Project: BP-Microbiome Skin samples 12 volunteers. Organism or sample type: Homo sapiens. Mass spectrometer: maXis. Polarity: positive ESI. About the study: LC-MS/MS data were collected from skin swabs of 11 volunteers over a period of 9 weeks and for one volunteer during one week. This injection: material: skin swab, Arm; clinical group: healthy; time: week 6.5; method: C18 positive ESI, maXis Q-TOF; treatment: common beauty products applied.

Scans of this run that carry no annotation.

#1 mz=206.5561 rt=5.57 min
84.9562  19; 105.0327  100; 106.0372  16; 149.0638  19; 160.9896  14; 179.0079  33; 195.0519  46; 197.0177  12; 197.9396  16; 204.0556  28

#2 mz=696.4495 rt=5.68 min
133.0847  16; 265.2484  15; 336.9952  13; 340.2157  100; 341.2169  30; 342.2174  16; 479.1532  13; 501.1489  19; 503.1312  14; 660.3754  12

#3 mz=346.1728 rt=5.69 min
95.0885  18; 137.1307  17; 157.0835  22; 163.0031  100; 164.9982  25; 168.0367  20; 181.0147  19; 184.1346  20; 302.0616  19; 346.1691  29

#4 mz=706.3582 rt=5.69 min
151.1216  22; 165.0913  24; 228.0113  27; 367.1526  100; 368.1526  50; 379.1445  21; 538.9422  20; 556.1202  20; 583.2925  20; 690.3337  23

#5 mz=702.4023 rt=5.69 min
163.0017  49; 181.0197  23; 257.1449  23; 274.2728  24; 337.1108  36; 345.1699  100; 367.1513  56; 379.1471  30; 667.3250  24; 667.3626  24

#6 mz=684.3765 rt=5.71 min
93.0716  59; 99.0644  45; 155.1411  45; 157.0935  45; 214.1239  49; 367.1496  100; 368.1603  50; 536.8581  46; 574.0629  50; 682.2859  48

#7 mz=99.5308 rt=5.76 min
86.3156  48; 88.0241  52; 90.6670  14; 99.5301  100

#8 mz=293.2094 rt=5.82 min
93.0582  29; 107.0693  41; 151.1087  45; 179.0687  29; 205.0872  40; 220.0433  44; 229.2045  45; 265.2063  36; 291.1914  29; 293.2116  100

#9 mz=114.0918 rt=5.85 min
82.5384  37; 95.0440  35; 114.0890  100

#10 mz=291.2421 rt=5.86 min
95.0875  47; 108.0859  55; 111.0868  67; 121.0978  53; 147.1139  56; 155.1166  53; 161.0627  52; 220.9468  47; 248.2402  60; 291.2378  100

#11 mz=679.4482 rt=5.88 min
95.0498  100; 177.1085  67; 187.1168  42; 269.2232  47; 319.2928  46; 333.1878  42; 337.1015  45; 435.2775  43; 610.4158  64; 663.3220  45

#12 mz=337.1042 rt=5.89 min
140.0633  69; 148.0804  55; 155.0473  83; 160.1255  56; 165.0889  65; 167.0770  77; 201.0901  100; 310.8804  58; 322.3406  65; 335.2214  55
